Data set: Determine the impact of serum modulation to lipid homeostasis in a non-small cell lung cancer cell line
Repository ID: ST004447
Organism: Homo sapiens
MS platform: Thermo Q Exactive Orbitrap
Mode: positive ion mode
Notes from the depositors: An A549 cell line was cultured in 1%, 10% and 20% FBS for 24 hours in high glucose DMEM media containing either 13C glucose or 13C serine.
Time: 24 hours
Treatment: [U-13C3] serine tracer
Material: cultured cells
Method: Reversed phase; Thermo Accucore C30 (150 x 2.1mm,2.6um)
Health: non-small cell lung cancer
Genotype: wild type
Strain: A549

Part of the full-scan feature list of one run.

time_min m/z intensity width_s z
18.35 804.488 1.1e5 6 -
18.36 429.088 5.3e5 7 -
18.36 651.144 3.8e5 7 -
18.36 940.824 2.9e5 5 -
18.36 359.028 2.2e5 6 -
18.36 1133.834 2.1e5 3 -
18.37 753.588 3.0e5 3 -
18.37 652.145 2.8e5 6 -
18.37 770.057 2.5e5 3 -
18.37 1397.013 2.3e5 3 -
18.37 243.308 2.2e5 9 -
18.37 888.441 1.6e5 15 -
18.37 242.356 1.0e5 4 -
18.38 817.568 3.6e5 6 -
18.38 1125.349 3.5e5 3 2
18.38 690.194 2.8e5 8 -
18.38 745.559 2.6e5 5 -
18.38 560.500 1.8e5 3 -
18.38 275.257 1.5e5 6 -
18.39 1146.844 2.1e5 6 -
18.39 350.326 1.6e5 13 -
18.40 983.255 5.5e5 8 1
18.40 982.256 5.3e5 9 -
18.40 850.554 5.2e5 14 -
18.40 572.327 2.9e5 14 -
18.40 572.487 1.5e5 8 -
18.40 220.060 1.5e5 3 -
18.40 600.467 1.3e5 12 -
18.41 765.594 7.4e5 8 -
18.41 1149.348 3.8e5 4 2
18.41 912.646 3.7e5 6 -
18.41 653.142 1.7e5 6 -
18.41 559.508 1.7e5 6 -
18.42 773.080 6.8e5 8 -
18.42 751.603 4.0e5 6 -
18.42 800.545 3.8e5 12 -
18.42 753.563 3.2e5 3 -
18.42 629.550 2.8e5 8 -
18.42 585.523 2.8e5 7 -
18.42 586.526 2.4e5 4 -
18.43 1162.354 6.7e5 10 -
18.43 744.543 6.5e5 6 -
18.43 760.810 4.5e5 10 -
18.43 1298.095 2.9e5 6 1
18.44 220.057 5.5e5 10 -
18.45 998.682 5.8e5 10 1
18.45 907.607 5.6e5 7 -
18.45 760.364 5.5e5 8 1
18.45 1141.375 5.1e5 5 -
18.45 790.587 4.1e5 10 -
18.45 780.059 3.7e5 6 -
18.45 220.841 3.3e5 10 -
18.45 761.145 3.0e5 10 -
18.45 559.424 2.7e5 25 -
18.45 758.599 1.6e5 6 -
18.46 1331.157 6.0e5 4 1
18.46 396.295 4.3e5 6 -
18.46 1176.866 3.9e5 8 -
18.46 570.572 3.4e5 6 -
18.46 219.282 1.8e5 9 -
18.46 202.259 1.7e5 6 -
18.46 372.318 1.7e5 3 -
18.47 760.319 5.5e5 4 -
18.47 760.840 4.7e5 2 -
18.47 754.566 3.1e5 9 -
18.47 220.060 1.9e5 3 -
18.47 501.382 1.8e5 46 -
18.47 690.196 1.8e5 10 -
18.48 712.525 6.6e5 5 1
18.48 802.623 6.5e5 9 -
18.48 791.612 3.9e5 7 -
18.48 760.024 2.9e5 9 -
18.48 617.466 2.4e5 81 -
18.48 535.558 1.9e5 2 -
18.48 475.414 1.6e5 6 -
18.48 1175.864 6.8e5 9 2
18.48 1177.380 5.2e5 5 -
18.48 759.073 3.3e5 6 -
18.48 493.444 1.9e5 13 -
18.48 512.379 1.7e5 5 -
18.49 753.564 5.4e5 6 -
18.49 818.567 4.1e5 7 -
18.49 614.447 2.7e5 85 -
18.49 731.545 2.4e5 7 -
18.50 1178.382 6.6e5 4 -
18.50 796.075 4.9e5 10 -
18.50 202.256 3.9e5 11 -
18.50 651.533 3.7e5 7 -
18.50 761.221 3.0e5 8 -
18.50 201.605 2.1e5 11 -
18.51 1175.360 5.3e5 7 1
18.51 1225.341 5.2e5 6 1
18.51 814.536 3.3e5 4 -
18.51 627.534 2.4e5 7 -
18.51 705.588 2.1e5 6 -
18.51 201.607 1.1e5 5 -
18.51 493.471 1.0e5 7 -
18.52 492.440 5.6e5 11 -
18.52 806.605 4.0e5 26 -
18.52 1189.375 3.9e5 4 2
18.52 593.559 3.3e5 4 -
18.53 798.092 7.2e5 6 -
18.53 1177.882 5.6e5 9 1
18.53 876.568 2.3e5 8 -
18.53 373.097 1.2e5 6 -
18.54 756.592 7.3e5 24 -
18.54 521.439 4.3e5 13 -
18.54 693.524 4.2e5 8 -
18.54 607.390 2.8e5 7 -
18.54 760.848 2.2e5 4 -
18.54 605.550 2.2e5 6 -
18.54 477.477 1.2e5 9 -
18.55 882.605 5.8e5 7 1
18.55 760.868 4.4e5 7 -
18.55 723.509 2.5e5 9 -
18.55 537.165 2.2e5 19 -
18.55 983.257 2.2e5 4 1
18.55 728.602 2.1e5 5 -
18.55 470.259 1.6e5 7 -
18.55 372.318 1.3e5 7 -
18.56 694.529 5.8e5 7 1
18.56 783.635 3.0e5 18 1
18.56 922.288 2.5e5 6 1
18.56 568.077 2.4e5 3 -
18.56 675.507 2.4e5 10 -
18.56 1147.327 2.3e5 7 -
18.56 508.019 2.1e5 3 -
18.56 908.238 1.7e5 3 -
18.56 551.503 1.7e5 7 -
18.56 310.143 1.4e5 5 -
18.56 615.450 1.4e5 9 -
18.57 798.254 6.7e5 6 1
18.57 1097.634 3.2e5 4 -
18.57 762.410 3.2e5 33 -
18.57 888.441 1.7e5 14 -
18.57 267.171 1.5e5 11 -
18.58 624.236 5.9e5 7 1
18.58 338.253 3.0e5 14 -
18.58 810.093 2.8e5 8 -
18.58 826.563 1.9e5 6 -
18.58 367.268 1.7e5 7 -
18.58 411.361 1.6e5 7 -
18.58 419.315 1.5e5 9 -
18.58 603.504 1.3e5 7 -
18.59 665.460 5.5e5 9 -
18.59 525.273 2.2e5 15 -
18.59 505.508 1.2e5 7 -
18.60 802.571 2.8e5 7 -
18.60 1143.852 2.5e5 7 -
18.60 620.565 1.5e5 6 -
18.60 299.200 1.5e5 10 -
18.60 572.488 1.2e5 6 -
18.60 240.232 1.1e5 11 -
18.61 757.622 6.0e5 9 -
18.61 848.556 2.3e5 7 1
18.61 1024.698 1.5e5 3 -
18.62 846.636 3.4e5 10 -
18.62 844.226 1.3e5 5 -
18.62 608.524 1.0e5 8 -
18.63 558.421 6.8e5 1134 -
18.63 861.668 2.4e5 7 -
18.63 585.523 1.9e5 9 -
18.63 1144.352 1.7e5 7 -
18.64 858.598 5.1e5 12 1
18.64 757.593 3.8e5 27 -
18.64 708.582 3.8e5 11 -
18.64 822.624 3.7e5 14 -
18.64 609.523 3.7e5 6 1
18.64 865.643 2.6e5 6 -
18.64 807.573 2.1e5 18 -
18.64 791.590 2.0e5 39 -
18.64 819.376 1.5e5 3 -
18.65 788.515 2.8e5 3 -
18.65 758.627 2.5e5 7 -
18.65 749.529 2.2e5 13 -
18.65 796.299 1.9e5 5 -
18.65 773.529 2.9e5 10 -
18.65 908.621 2.2e5 6 -
18.65 782.511 1.9e5 6 -
18.65 797.083 1.8e5 8 -
18.65 454.337 1.7e5 112 -
18.65 777.236 1.0e5 3 -
18.66 751.596 4.0e5 11 1
18.66 319.284 1.3e5 5 -
18.66 538.162 1.2e5 5 -
18.67 653.550 1.8e5 9 -
18.67 658.541 1.4e5 6 -
18.68 666.638 2.9e5 7 1
18.68 847.637 2.4e5 11 -
18.68 822.599 1.5e5 5 -
18.68 512.415 1.3e5 7 -
18.69 341.304 1.9e5 9 -
18.69 908.237 1.6e5 30 -
18.69 350.326 1.5e5 50 -
18.70 744.206 3.7e5 9 1
18.70 704.211 1.9e5 29 -
18.70 730.536 1.7e5 9 -
18.70 972.250 1.7e5 11 -
18.71 814.524 3.4e5 10 -
18.71 806.508 3.2e5 7 -
